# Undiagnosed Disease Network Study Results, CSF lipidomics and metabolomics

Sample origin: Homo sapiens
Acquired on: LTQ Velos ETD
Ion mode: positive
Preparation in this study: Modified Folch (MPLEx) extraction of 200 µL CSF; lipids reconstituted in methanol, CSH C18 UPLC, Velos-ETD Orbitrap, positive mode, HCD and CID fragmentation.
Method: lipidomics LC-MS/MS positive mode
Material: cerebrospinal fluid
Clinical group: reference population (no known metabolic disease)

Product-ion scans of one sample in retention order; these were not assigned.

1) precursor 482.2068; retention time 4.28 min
over 20%: 465.164
5 to 20%: 464.447 440.099
up to 5%: 424.942

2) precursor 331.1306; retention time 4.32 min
over 20%: 275.068 175.013 231.077
5 to 20%: 83.082 227.037 313.206 181.033
up to 5%: 101.096

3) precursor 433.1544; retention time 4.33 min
over 20%: 377.044
5 to 20%: 321.029 396.283
up to 5%: 347.096 414.294 388.198 415.297 397.281

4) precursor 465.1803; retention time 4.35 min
over 20%: 433.160 387.199 409.124
5 to 20%: 408.191
up to 5%: 331.154

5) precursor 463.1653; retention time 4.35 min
over 20%: 407.103 463.166 351.040
5 to 20%: 275.008

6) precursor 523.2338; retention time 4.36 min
over 20%: 465.203
5 to 20%: 463.189

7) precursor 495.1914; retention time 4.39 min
over 20%: 439.114
5 to 20%: 369.168

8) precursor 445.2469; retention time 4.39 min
over 20%: 428.471 385.170 429.194 357.134 389.278 313.203 181.152 409.102 422.705 323.295 157.069 255.075 371.243 387.184 409.795 341.276 228.101 195.096

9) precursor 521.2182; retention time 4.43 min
over 20%: 503.460 461.300 502.676 504.478 444.400 433.259 463.285 477.249 425.395 486.468 515.596 485.274
5 to 20%: 443.254 361.419 479.210 506.844 211.110 489.320

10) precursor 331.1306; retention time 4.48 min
over 20%: 275.049 175.001 231.061
5 to 20%: 83.084 227.058 313.177 181.015
up to 5%: 101.065

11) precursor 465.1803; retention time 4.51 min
over 20%: 433.139 387.177 409.108
up to 5%: 331.121

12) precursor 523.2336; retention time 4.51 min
over 20%: 465.215
5 to 20%: 463.183 505.407 506.248
up to 5%: 321.352 427.292 467.069

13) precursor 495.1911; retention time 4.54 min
over 20%: 439.116 495.197
5 to 20%: 369.177
up to 5%: 440.085

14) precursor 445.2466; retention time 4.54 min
over 20%: 429.057 427.228 386.787 428.230 408.492 291.056 417.060 389.158 413.007 237.165
5 to 20%: 109.102 416.196 353.203 196.922 271.195 231.242 357.319 410.211

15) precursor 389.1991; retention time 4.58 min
over 20%: 333.137 332.135
5 to 20%: 389.199
up to 5%: 175.016 277.073 176.020 232.081

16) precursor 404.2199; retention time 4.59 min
over 20%: 387.157 349.117 386.330 369.238
5 to 20%: 330.210 341.133 362.175 344.237 372.196 99.040 123.144 373.356 125.080 319.726 191.232 346.104 255.005
up to 5%: 374.267

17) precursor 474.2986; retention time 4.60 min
over 20%: 387.152 457.303 467.982 439.133 456.302
5 to 20%: 455.509 397.228 442.352 414.331 415.243 423.255 344.374 139.150
up to 5%: 400.173 417.480 341.279 225.155 183.133

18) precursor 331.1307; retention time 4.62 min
over 20%: 275.071 175.026 231.057
5 to 20%: 83.062 227.010 181.032 101.108
up to 5%: 313.206

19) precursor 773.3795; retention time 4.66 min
over 20%: 387.088 331.051
up to 5%: 765.034 755.150 756.357 743.281

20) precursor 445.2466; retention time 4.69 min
over 20%: 428.232 427.340 239.112 385.116 382.963 269.301 329.346 436.798 387.202 429.119 341.031 389.191 251.225 267.243 313.378 263.193 125.965 137.079

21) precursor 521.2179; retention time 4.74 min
over 20%: 521.217 303.167
5 to 20%: 219.175 464.170 233.095 465.176 234.096
up to 5%: 204.177 349.997 130.127 97.055 347.876 186.900 99.939 208.038 226.178 205.257 208.236

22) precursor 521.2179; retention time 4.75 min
over 20%: 515.529 503.323 303.209 461.196 504.290 464.087 463.150 444.213 502.613 465.239
5 to 20%: 485.213 447.305 477.171 443.494 371.326 462.217 421.121 475.311

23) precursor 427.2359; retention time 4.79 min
over 20%: 409.250 315.251 410.263 269.218 367.207 391.082 369.208 185.192 297.256
5 to 20%: 295.183 381.267 123.098 353.164 239.150 267.231 203.191 283.213 395.402

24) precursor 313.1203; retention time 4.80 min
over 20%: 257.013 83.066 174.994
5 to 20%: 295.166 227.005
up to 5%: 283.153 230.989

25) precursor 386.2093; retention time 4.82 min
over 20%: 369.144
5 to 20%: 368.052 351.202 354.233 314.253
up to 5%: 331.317 345.148 324.820

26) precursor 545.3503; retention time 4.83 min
over 20%: 489.120 96.081 472.082 528.138 471.070 392.684 295.306 97.084 152.081 162.872 181.012 297.727 127.126 374.957 123.843 178.193 350.918 302.170

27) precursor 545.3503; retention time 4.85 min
over 20%: 528.202 527.295 489.116 503.261 485.106 423.415 501.245 487.161 513.314
5 to 20%: 488.340 526.366 469.304 471.293 539.381 510.466 509.360 415.294 474.903

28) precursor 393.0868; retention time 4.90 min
over 20%: 337.006
up to 5%: 375.228

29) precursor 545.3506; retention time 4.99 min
over 20%: 489.085 485.106 488.278 527.532 528.256 487.219
5 to 20%: 469.450 519.352 395.096 475.255 415.197 441.296 425.179 319.161 455.229 501.101 509.276 467.351

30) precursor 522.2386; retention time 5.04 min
over 20%: 449.082 505.226
5 to 20%: 504.124 466.160 467.207

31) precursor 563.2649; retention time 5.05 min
over 20%: 507.295 563.266 545.357
5 to 20%: 503.207 505.256 544.681
up to 5%: 517.435 487.170 475.117 506.265 489.379 546.416 504.351 465.291

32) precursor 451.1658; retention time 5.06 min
over 20%: 395.097 387.193 433.126 394.256
5 to 20%: 451.171 393.299
up to 5%: 331.149 395.774

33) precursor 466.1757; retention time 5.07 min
over 20%: 448.365 449.172 184.059
5 to 20%: 104.124

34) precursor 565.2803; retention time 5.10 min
over 20%: 451.165 104.107 509.220
5 to 20%: 395.104 387.196 433.156 449.222 312.223 471.690 433.313 199.108 246.950 318.310 367.730 433.002

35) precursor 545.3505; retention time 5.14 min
over 20%: 536.310 489.171 536.958 528.293
5 to 20%: 485.378 527.135 278.264 487.295 510.295 498.044
up to 5%: 488.372 450.451 237.168 285.310 294.258 419.369 283.323 341.273

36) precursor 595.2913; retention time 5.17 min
over 20%: 481.176 539.228
5 to 20%: 425.113 595.292

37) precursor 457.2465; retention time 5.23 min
over 20%: 213.008 156.139
5 to 20%: 457.242 157.142 401.033
up to 5%: 98.097 189.032 325.161

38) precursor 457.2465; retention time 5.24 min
over 20%: 156.086 439.240 212.973 397.217 401.125 440.296 383.178 413.408 325.281 399.132 327.252 157.007
5 to 20%: 412.789 369.312 398.258 269.074 211.141 438.311

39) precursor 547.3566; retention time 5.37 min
over 20%: 529.322 530.352 487.203 540.992 499.332
5 to 20%: 489.309 488.269 538.199 503.214 470.243 417.341 528.426 485.355 447.190 512.391 357.132 465.163 511.449

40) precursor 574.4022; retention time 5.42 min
over 20%: 565.355 557.338 566.070 556.437 539.346
5 to 20%: 527.359 497.462 528.271 555.720 514.309 344.162 515.358 498.607 486.334 516.435 529.289 366.445 444.222

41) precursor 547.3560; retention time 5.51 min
over 20%: 529.397 530.464 487.358 538.329
5 to 20%: 488.369 539.002 473.339 489.390 527.983 499.219 540.927 459.399 503.355 511.312 461.198 470.334 475.331
up to 5%: 417.247

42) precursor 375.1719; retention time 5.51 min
over 20%: 319.110 375.173 263.048

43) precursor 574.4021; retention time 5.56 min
over 20%: 556.398 557.426 539.476 497.424 487.381 514.508 555.510 566.009 565.188
5 to 20%: 515.481 437.123 538.388 471.225 511.725 488.280 562.330 479.339 500.353

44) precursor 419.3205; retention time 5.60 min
over 20%: 192.096 191.090 209.123 163.117 162.111
5 to 20%: 373.316 190.084
up to 5%: 372.310 133.084 134.091

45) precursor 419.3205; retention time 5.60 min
over 20%: 209.105 401.301
5 to 20%: 400.337 191.125 192.108 208.172 373.316 372.311 163.144

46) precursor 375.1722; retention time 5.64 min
over 20%: 319.110 375.173 263.047

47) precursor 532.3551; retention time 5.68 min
over 20%: 375.173 431.235 487.299
5 to 20%: 532.352
up to 5%: 319.110

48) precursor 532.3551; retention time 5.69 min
over 20%: 487.298 431.195

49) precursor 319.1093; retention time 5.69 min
over 20%: 263.011 233.141 301.216

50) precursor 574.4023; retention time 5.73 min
over 20%: 556.418 557.453
5 to 20%: 497.253 524.639 516.281 539.357 555.389 487.242 488.386 565.829 416.306
up to 5%: 538.100 401.227 520.508 548.442 425.423 199.223 415.361

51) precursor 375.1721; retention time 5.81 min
over 20%: 319.110 375.173 263.047

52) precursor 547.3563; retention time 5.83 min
over 20%: 538.248 538.906
5 to 20%: 530.368 529.385 487.261 475.132

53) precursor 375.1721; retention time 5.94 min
over 20%: 319.110 375.173 263.047

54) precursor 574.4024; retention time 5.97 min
over 20%: 481.272 539.282 557.363 565.804 556.475 487.503 425.955 488.455 497.391 555.593 399.239 482.009 444.414 317.271 568.569 489.271 542.550 421.222

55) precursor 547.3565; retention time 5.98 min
over 20%: 487.313 529.362 530.508 488.339
5 to 20%: 538.184 539.021 221.099 512.143
up to 5%: 489.306 431.421 513.290

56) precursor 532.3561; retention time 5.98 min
over 20%: 487.276 515.345 431.211

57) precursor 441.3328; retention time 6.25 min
over 20%: 423.254 381.317 333.932 409.289 315.206 424.345 432.844
5 to 20%: 311.263 353.288 383.285 397.202 325.248 405.408 295.253 367.194 266.997 309.170 283.341

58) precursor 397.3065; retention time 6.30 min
over 20%: 379.260 337.161
5 to 20%: 351.350 361.345 271.249 388.870 380.318 297.302 339.141 309.202 267.239 207.142 209.174 165.055 123.007 335.224 285.276 239.155

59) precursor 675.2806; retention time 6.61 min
over 20%: 563.156 619.219 507.093
5 to 20%: 389.147 562.162 333.084 675.282 618.224 200.990
up to 5%: 506.099 561.159 388.153

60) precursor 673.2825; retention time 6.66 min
over 20%: 561.158 617.221 505.095 387.150
5 to 20%: 331.087 673.284 198.993

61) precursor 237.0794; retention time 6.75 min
over 20%: 219.127
5 to 20%: 104.041 179.090 195.115 177.206 191.088 209.191 201.207 123.154 138.156 153.074 109.125
up to 5%: 181.151 175.140 105.127 135.031

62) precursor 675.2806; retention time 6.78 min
over 20%: 563.156 619.219 507.093
5 to 20%: 389.147 333.084 675.283 562.162 618.225 200.990

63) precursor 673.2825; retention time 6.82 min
over 20%: 561.158 617.220 505.095
5 to 20%: 387.150 331.087 673.284 198.993

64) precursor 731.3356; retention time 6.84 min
over 20%: 673.259
5 to 20%: 713.434 714.453 672.633 671.536
up to 5%: 692.931 654.470 675.021

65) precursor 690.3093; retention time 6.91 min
over 20%: 673.594 672.503 613.374 505.305 631.453
5 to 20%: 647.513 506.311 630.358 655.552 632.404 671.349 681.836 557.417 305.294 553.461 646.392 587.291 617.599

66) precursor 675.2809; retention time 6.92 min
over 20%: 563.156 619.219 507.093
5 to 20%: 389.147 333.084 675.282 562.161 618.224
up to 5%: 200.990 561.159 506.099

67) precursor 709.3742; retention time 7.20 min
over 20%: 691.563 649.354 653.286 690.950 692.440 651.418 677.345 665.875 648.342 624.233 664.868 481.306 646.104 633.486 700.770
5 to 20%: 671.034 678.429 673.461

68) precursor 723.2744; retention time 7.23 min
over 20%: 667.194 367.028
5 to 20%: 437.147 423.083
up to 5%: 611.147

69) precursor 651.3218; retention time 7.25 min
over 20%: 595.241 219.158
up to 5%: 203.100

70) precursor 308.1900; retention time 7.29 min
over 20%: 267.128 290.214
5 to 20%: 285.100 176.095 171.127 218.149 129.021 272.251
up to 5%: 289.281 291.224

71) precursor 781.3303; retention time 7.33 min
over 20%: 723.251 763.648
5 to 20%: 761.682 694.389 764.576 762.935 721.285 745.327 696.533 707.536 693.381 705.584 725.278 553.330 593.390 738.511 631.359
up to 5%: 651.423

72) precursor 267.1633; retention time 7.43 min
over 20%: 249.157 169.129 209.135 123.036 183.127
5 to 20%: 211.215 225.132 207.165 231.116 221.193 197.224 179.221 240.195 203.179 235.126 139.076 167.122 121.089

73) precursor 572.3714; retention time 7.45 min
over 20%: 554.402 184.083
5 to 20%: 555.492 372.232 371.255
up to 5%: 564.168 373.305

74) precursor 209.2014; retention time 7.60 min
over 20%: 191.093 182.228 149.063 167.176 192.154
5 to 20%: 139.073 153.148 135.113
up to 5%: 181.174 165.132 125.155 177.055 173.097
